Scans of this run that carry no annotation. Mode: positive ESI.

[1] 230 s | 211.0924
strong (>30%): 149.0598
medium (5-30%): 99.0437 105.0367 135.1172 149.0195 150.0474 165.0955 175.1383 193.1593
weak (<5%): 100.0414 107.0705 176.1415 193.1267 201.0853

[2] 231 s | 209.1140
strong (>30%): 105.0324 135.1165 149.0572 175.1468 209.1118
medium (5-30%): 99.0487 111.0339 135.0923 143.9992 151.1097 173.0657 173.1375 191.1486 192.0251

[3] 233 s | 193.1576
strong (>30%): 135.1169 175.1409
medium (5-30%): 95.0831 133.1017 146.0779 176.0689 176.1453 186.9568
weak (<5%): 119.0690 177.1827

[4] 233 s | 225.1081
strong (>30%): 225.1049
medium (5-30%): 97.0676 105.0358 113.0946 149.0365 149.0973 181.1277 188.9675 207.1328 208.1456 213.1080 222.8192
weak (<5%): 95.0796 209.1581

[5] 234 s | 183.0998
strong (>30%): 183.0986
medium (5-30%): 97.9745 121.0779 127.1043 133.9377 141.9616 143.9448 159.9715 165.0978

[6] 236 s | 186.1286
strong (>30%): 163.1144 186.1293
medium (5-30%): 89.0427 95.0532 108.0931 145.0779 145.1078 167.1025 167.1442 170.0750 181.1106 182.0881
weak (<5%): 93.9726 127.0932

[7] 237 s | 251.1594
strong (>30%): 251.1586
medium (5-30%): 232.1366
weak (<5%): 125.0557 137.0916 141.0815 183.0962 191.0901 196.9198 203.0567 226.8925 234.1463 234.1702 235.0967 239.0800

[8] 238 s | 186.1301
strong (>30%): 163.1115 167.0984
medium (5-30%): 84.0953 109.1008 125.0987 137.0093 164.0957 167.1420 168.1122 169.0753 169.1171 181.1137

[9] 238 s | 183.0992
strong (>30%): 183.0955
medium (5-30%): 109.1053 138.1357 141.9219 156.1340 159.9689
weak (<5%): 165.0905

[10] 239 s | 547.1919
strong (>30%): 337.1030
medium (5-30%): 233.0770 338.1056
weak (<5%): 109.1021 159.1257 221.0512 261.1032 265.1375 339.1053 349.1942 365.1414 366.1506 386.1291 509.2548

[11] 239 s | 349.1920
strong (>30%): 105.0312 119.0860 143.1007 165.0217 207.1331 210.0468 215.0370 249.1358 256.1108 287.0119 291.1230 294.1579 347.1690 347.2068

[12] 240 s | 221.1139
strong (>30%): 221.1138
medium (5-30%): 113.0603 139.0242 159.1077 163.0735 171.0923 179.0555 205.1109 215.0285
weak (<5%): 82.0524

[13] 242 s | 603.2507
strong (>30%): 365.1331
medium (5-30%): 261.1079 366.1357
weak (<5%): 365.0102 367.1139 367.1477

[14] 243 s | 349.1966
strong (>30%): 349.1947
medium (5-30%): 110.0650 347.1583 347.1993
weak (<5%): 101.0617 106.0340 177.0870 211.1678 227.0711 249.1101 264.0093 277.1566 293.2056 312.2508

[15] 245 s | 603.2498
strong (>30%): 365.1335
medium (5-30%): 261.1072 262.1041 366.1347 367.1289
weak (<5%): 261.0613 365.0016 365.1822 367.1935

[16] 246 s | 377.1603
strong (>30%): 258.0974 295.0852
medium (5-30%): 105.0328 149.0639 160.9849 197.0139 197.0841 277.0713 295.0473 296.0912 313.0938 319.0472 375.2141 377.1588

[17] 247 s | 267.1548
strong (>30%): 267.1546
weak (<5%): 95.0849 133.1006 152.0835 209.0124 211.0670 221.0958 235.0434 238.0414 245.0734 249.1078 249.1454 249.1833 265.1364

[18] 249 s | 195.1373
strong (>30%): 93.0732 149.1341 195.1343
medium (5-30%): 81.0702 105.0718 111.0788 123.0779 133.0988 135.0851 135.1139 172.9800 177.1299 178.1233 179.1128

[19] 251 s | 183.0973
strong (>30%): 183.0943
medium (5-30%): 85.0320 113.9666 122.0974 159.9718

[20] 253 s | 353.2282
strong (>30%): 351.2168 353.2262
medium (5-30%): 151.0722 183.1051 222.0596 239.8749 249.1891 268.1545 296.1588 305.2027 315.1029 351.1490 351.1756
weak (<5%): 237.1423

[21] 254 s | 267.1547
strong (>30%): 267.1523
medium (5-30%): 210.1233 233.1873 249.1908 265.0862 265.1109
weak (<5%): 207.1386 210.9198 249.1104 249.1344 251.2019

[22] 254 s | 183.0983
strong (>30%): 183.0946
medium (5-30%): 109.0530 137.1007 155.1423 177.9586

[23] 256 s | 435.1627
strong (>30%): 189.1130 227.1260 245.1376 415.2292 435.1571
medium (5-30%): 125.0962 171.1026 233.0786 245.0787 246.1358 377.1527 416.2271 433.2293 433.2558

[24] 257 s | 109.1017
strong (>30%): 109.1014
medium (5-30%): 98.5143

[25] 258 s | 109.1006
strong (>30%): 109.1007
medium (5-30%): 109.0305
weak (<5%): 109.0626 109.2301

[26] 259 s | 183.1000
strong (>30%): 183.0976
medium (5-30%): 93.0593 100.0835 131.9751 136.9447 137.0544 137.1311 141.9647 155.0683 171.9723 177.9643

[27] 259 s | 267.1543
strong (>30%): 267.1520
medium (5-30%): 101.0396 109.1018 135.1161 140.0496 179.0497 221.1254 235.0868 246.0628 249.1190 251.1992 257.0559 261.9981 265.1185

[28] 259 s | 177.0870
strong (>30%): 177.0852
medium (5-30%): 109.0260

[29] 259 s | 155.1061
strong (>30%): 109.1032
medium (5-30%): 91.0513 95.0517 95.0805 105.0313 110.0829 110.1019 133.9799 137.1005 138.1002
weak (<5%): 110.9580 113.9600

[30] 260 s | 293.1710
strong (>30%): 235.1294 293.1670
medium (5-30%): 99.0439 111.0819 123.0416 175.1249 183.0952 195.0602 201.1690 215.0293 217.1936 269.0912 277.2189 291.1009

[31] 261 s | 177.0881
strong (>30%): 177.0858
weak (<5%): 126.8712

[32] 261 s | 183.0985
strong (>30%): 81.0620 141.1304 159.9646

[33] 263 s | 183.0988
strong (>30%): 183.0980
medium (5-30%): 95.0883 159.9648

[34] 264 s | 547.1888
strong (>30%): 337.1026
medium (5-30%): 233.0762 335.1906 338.1093
weak (<5%): 127.0773 181.0995 251.0972 261.0966 262.1185 267.1551 336.3917 338.0343 340.1207 545.3262

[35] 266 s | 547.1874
strong (>30%): 337.1030
medium (5-30%): 233.0746 337.0528 338.1001
weak (<5%): 240.8919 257.0955 319.1084 335.1860 336.9897 338.0481 339.0723 339.1125 510.3172 545.3519

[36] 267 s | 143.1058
strong (>30%): 125.0953 143.1047
medium (5-30%): 83.0813 117.9120 125.1268

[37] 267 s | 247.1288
strong (>30%): 247.1300
medium (5-30%): 166.9386 189.0444 189.0985 199.0741 203.1202 204.0199 219.0268
weak (<5%): 229.1435

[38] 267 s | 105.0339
strong (>30%): 105.0330
weak (<5%): 79.3619

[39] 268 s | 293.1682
strong (>30%): 293.1706
medium (5-30%): 91.0550 93.0752 111.0832 123.0430 137.1355 175.9781 181.0886 183.0983 189.1214 215.0208 215.1238 275.1932 277.2086

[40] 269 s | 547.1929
strong (>30%): 337.1043
medium (5-30%): 233.0795 335.2181 338.1040 339.1093
weak (<5%): 125.0991 275.0981 294.1523 304.1645 307.1470 335.1859 348.1961 365.1203 545.3641

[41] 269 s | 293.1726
strong (>30%): 123.0477 293.1683
medium (5-30%): 81.0156 121.1007 123.0697 139.0766 152.0697 165.0950 181.0846 183.0926 249.0660 257.1823 277.1251 291.2004

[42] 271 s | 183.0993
strong (>30%): 183.0981
medium (5-30%): 147.0710 160.9674

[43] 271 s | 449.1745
strong (>30%): 135.1136 187.1064 233.0778 261.0693 447.2367 447.2966
medium (5-30%): 179.1011 193.1200 242.1487 245.1460 259.1580 263.1172 264.1415 319.3280

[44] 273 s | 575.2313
strong (>30%): 261.1043 337.1030 365.1329
medium (5-30%): 262.1083 338.1042 339.1004 366.1336
weak (<5%): 259.0872 261.0531 262.0633 263.1322 335.1673 351.2268 441.2193

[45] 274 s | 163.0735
strong (>30%): 105.0327 163.0759

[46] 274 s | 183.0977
strong (>30%): 183.0970
medium (5-30%): 93.0659 131.9659 161.0980 165.0916 166.0889
weak (<5%): 164.8050

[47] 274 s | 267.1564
strong (>30%): 267.1535
medium (5-30%): 95.0865 96.0916 110.9756 125.0603 169.0984 189.1329 248.1242 249.1369 249.1530 251.1811 261.8746 265.1242 265.1795

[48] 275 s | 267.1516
strong (>30%): 267.1505
medium (5-30%): 160.8075 163.1369 173.0949 177.1289 210.0915 222.1087 231.1667 232.1775 249.1729 251.1967 257.0558 265.2531

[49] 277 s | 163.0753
strong (>30%): 105.0346 163.0728
medium (5-30%): 105.0137
weak (<5%): 139.9781

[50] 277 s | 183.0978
strong (>30%): 183.0998
medium (5-30%): 97.0675 99.0752 138.1282 142.9430 156.1339 165.0912 167.0948

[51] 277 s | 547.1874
strong (>30%): 337.1023 338.1053
medium (5-30%): 233.0822 339.0832 545.3322
weak (<5%): 99.0472 182.9677 239.1153 261.0904 339.1088 385.0955 406.2308 511.3185 545.3143

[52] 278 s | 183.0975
strong (>30%): 183.0965
medium (5-30%): 137.1287 159.9689 165.0922
weak (<5%): 140.8204 155.0997

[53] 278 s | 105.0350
strong (>30%): 105.0334
medium (5-30%): 105.0008 105.2232
weak (<5%): 105.0667

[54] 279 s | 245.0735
strong (>30%): 245.0765
medium (5-30%): 79.0568 97.1015 189.1548 201.1617 203.0243 203.1034 227.1619

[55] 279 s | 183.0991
strong (>30%): 183.0962
medium (5-30%): 125.0972 137.0809 159.9545 165.0906 177.9732
weak (<5%): 120.8636

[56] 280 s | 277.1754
strong (>30%): 277.1755
medium (5-30%): 93.0621 107.0617 117.0736 149.0997 163.0410 177.1600 179.1331 191.0841 193.1231 200.0700 208.1755 259.2099 261.1115

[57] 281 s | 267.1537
strong (>30%): 267.1573
medium (5-30%): 123.1172 139.0777 145.0111 163.0595 164.1114 179.1170 191.0984 193.0753 223.1561 233.1476 247.0845 249.1381 249.1814

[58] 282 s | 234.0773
strong (>30%): 105.0393 162.0901 175.0826 176.9294 193.0820 197.1140 207.1329 217.0903 217.1201

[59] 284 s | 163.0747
strong (>30%): 105.0345 163.0714
medium (5-30%): 128.2383

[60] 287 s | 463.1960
strong (>30%): 463.1917
medium (5-30%): 140.0448 193.0446 206.1083 223.0948 224.0739 249.1137 271.1115 277.1320 347.1051 461.1615 461.2355 461.2954 461.3148

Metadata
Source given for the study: environmental samples
MS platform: maXis
Study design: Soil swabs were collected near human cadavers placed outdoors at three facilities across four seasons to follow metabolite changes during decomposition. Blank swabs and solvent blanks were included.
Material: soil swab near human cadaver
Method: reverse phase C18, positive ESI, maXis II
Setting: temperate forest facility
Treatment: cadaver decomposition
Project: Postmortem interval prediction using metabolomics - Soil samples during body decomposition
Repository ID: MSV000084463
